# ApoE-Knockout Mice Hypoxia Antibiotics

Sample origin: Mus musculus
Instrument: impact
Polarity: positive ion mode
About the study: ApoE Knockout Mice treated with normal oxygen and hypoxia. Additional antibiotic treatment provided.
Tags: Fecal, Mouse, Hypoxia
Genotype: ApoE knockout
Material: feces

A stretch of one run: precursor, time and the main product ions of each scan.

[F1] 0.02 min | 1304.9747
m/e = 701.9598,703.9601,683.9426,1304.9797,702.9666,711.9630,685.9526,703.7932,681.9498,686.0190
Abund = 100,31,20,12,12,10,10,6,6,5

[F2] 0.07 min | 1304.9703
m/e = 701.9581,703.9570,683.9462,702.9619,685.9461,1304.9751,711.9548,704.9517,701.7809,713.9551
Abund = 100,37,30,13,11,10,10,7,6,6

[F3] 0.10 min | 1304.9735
m/e = 701.9612,703.9603,702.9637,683.9527,1304.9642,711.9506,684.9583,704.9552,644.0178,685.9369
Abund = 100,54,22,21,19,17,13,10,8,8

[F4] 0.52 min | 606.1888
m/e = 172.0718,348.1031,349.1046,128.0451,126.0797,141.0158,173.0749,113.0227,159.0294,217.1204
Abund = 100,81,13,11,9,9,7,7,6,5

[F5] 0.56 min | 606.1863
m/e = 172.0715,348.1031,217.1182,173.0748,349.1084,128.0458,204.0898,350.1086,126.0801,126.0537
Abund = 100,97,29,16,15,14,9,9,8,8

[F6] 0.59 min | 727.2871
m/e = 274.0919,217.1183,506.2446,204.0867,197.0450,167.0342,292.1022,218.1211,300.1536,232.0799
Abund = 100,67,29,22,22,20,18,14,14,13

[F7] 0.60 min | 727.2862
m/e = 274.0917,217.1176,506.2445,167.0341,292.1024,318.1664,197.0442,204.0840,126.0539,186.0806
Abund = 100,63,36,28,26,24,20,19,17,16

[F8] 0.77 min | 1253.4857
m/e = 204.0863,274.0918,292.1017,495.1819,306.1643,186.0762,800.3359,366.1386,509.2419,657.2361
Abund = 100,80,58,54,40,37,26,23,23,18

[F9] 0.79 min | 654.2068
m/e = 274.0919,292.1019,563.1636,197.0435,121.0292,316.0594,179.0325,416.0800,167.0335,196.0586
Abund = 100,48,44,34,31,30,27,25,25,25

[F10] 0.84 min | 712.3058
m/e = 274.0911,679.3596,476.2827,197.0447,167.0338,680.3642,292.1001,179.0327,256.0822,275.0956
Abund = 100,65,49,38,34,33,31,29,27,25

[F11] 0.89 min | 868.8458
m/e = 274.0910,292.1013,204.0868,789.3620,573.2500,555.2401,197.0444,275.0941,603.2985,217.1181
Abund = 100,29,25,24,23,21,20,19,17,17

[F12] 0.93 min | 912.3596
m/e = 274.0907,275.0967,292.1009,204.0871,876.3888,660.2825,603.2999,167.0335,197.0461,877.3959
Abund = 100,27,27,23,22,20,18,18,14,14

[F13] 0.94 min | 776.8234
m/e = 274.0920,292.1022,605.3143,399.1864,167.0356,516.2583,204.0846,197.0432,138.0541,186.0748
Abund = 100,42,30,26,26,25,25,24,22,21

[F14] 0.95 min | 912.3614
m/e = 274.0912,876.3896,292.1014,660.2819,204.0860,256.0822,167.0341,877.4016,275.0969,603.2941
Abund = 100,33,31,28,20,19,16,15,15,12

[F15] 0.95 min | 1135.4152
m/e = 274.0913,204.0863,366.1387,292.1025,168.0653,138.0551,186.0755,657.2355,275.0953,197.0439
Abund = 100,79,64,41,34,31,22,20,13,12

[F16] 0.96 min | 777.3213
m/e = 274.0910,197.0433,605.3114,167.0348,292.1052,179.0338,275.0904,399.1867,138.0551,229.1160
Abund = 100,40,38,37,23,21,21,19,18,18

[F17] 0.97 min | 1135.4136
m/e = 274.0912,366.1400,204.0868,168.0648,292.1029,138.0545,657.2307,186.0762,197.0445,167.0360
Abund = 100,76,75,66,45,42,25,24,15,15

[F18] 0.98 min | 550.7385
m/e = 215.1380,274.0916,167.0361,197.0444,121.0282,186.0780,212.0981,204.0889,216.1383,444.2425
Abund = 100,39,37,35,26,26,26,23,22,22

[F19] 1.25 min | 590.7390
m/e = 274.0909,204.0862,292.1031,121.0279,126.0533,197.0450,215.0550,167.0334,138.0539,186.0757
Abund = 100,57,49,32,27,27,23,22,22,19

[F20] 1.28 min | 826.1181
m/e = 622.0263,188.0692,623.0336,205.0947,540.0057,274.0902,189.0727,204.0803,292.1032,412.6581
Abund = 100,48,16,12,11,7,6,6,5,5

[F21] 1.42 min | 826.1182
m/e = 622.0276,188.0708,623.0325,205.0969,146.0586,189.0739,539.9976,274.0903,624.0316,378.0538
Abund = 100,65,29,16,15,8,4,4,4,3

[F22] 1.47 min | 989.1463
m/e = 324.1362,307.1104,368.1265,325.1359,175.0853,174.0584,279.1161,160.0447,147.0908,106.0659
Abund = 100,58,29,22,21,19,19,18,17,17

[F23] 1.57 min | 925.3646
m/e = 324.1366,534.2740,307.1098,274.0923,204.0863,368.1258,292.1041,495.1793,325.1390,175.0853
Abund = 100,53,47,45,30,25,19,18,17,15

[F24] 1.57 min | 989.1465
m/e = 324.1361,307.1100,368.1242,175.0854,325.1386,174.0568,151.0856,279.1159,191.0839,209.0934
Abund = 100,36,30,17,14,13,11,10,9,8

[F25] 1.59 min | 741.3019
m/e = 274.0916,167.0340,534.2762,292.1008,197.0439,306.1645,204.0873,189.0882,229.1160,275.0941
Abund = 100,34,30,23,21,20,20,19,18,15

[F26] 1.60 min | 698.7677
m/e = 274.0915,197.0451,167.0350,292.1025,204.0863,179.0332,186.0764,228.1324,219.1356,121.0273
Abund = 100,39,35,28,27,26,24,23,22,21

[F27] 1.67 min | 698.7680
m/e = 274.0918,292.1014,167.0335,197.0441,204.0872,449.2052,186.0755,247.1106,316.1312,121.0285
Abund = 100,25,23,23,20,18,16,15,15,15

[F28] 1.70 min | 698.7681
m/e = 274.0912,167.0338,292.1011,186.0754,204.0876,449.2053,316.1320,197.0434,203.1026,247.1132
Abund = 100,28,26,22,18,18,18,16,14,14

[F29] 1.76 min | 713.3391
m/e = 274.0914,204.0864,197.0440,656.3602,167.0332,126.0549,211.1434,186.0753,292.1017,657.3627
Abund = 100,52,52,43,42,36,32,27,24,23

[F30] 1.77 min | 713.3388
m/e = 274.0905,656.3597,167.0338,204.0860,197.0446,126.0545,186.0761,211.1438,292.1019,183.1487
Abund = 100,57,44,40,38,37,34,32,30,24
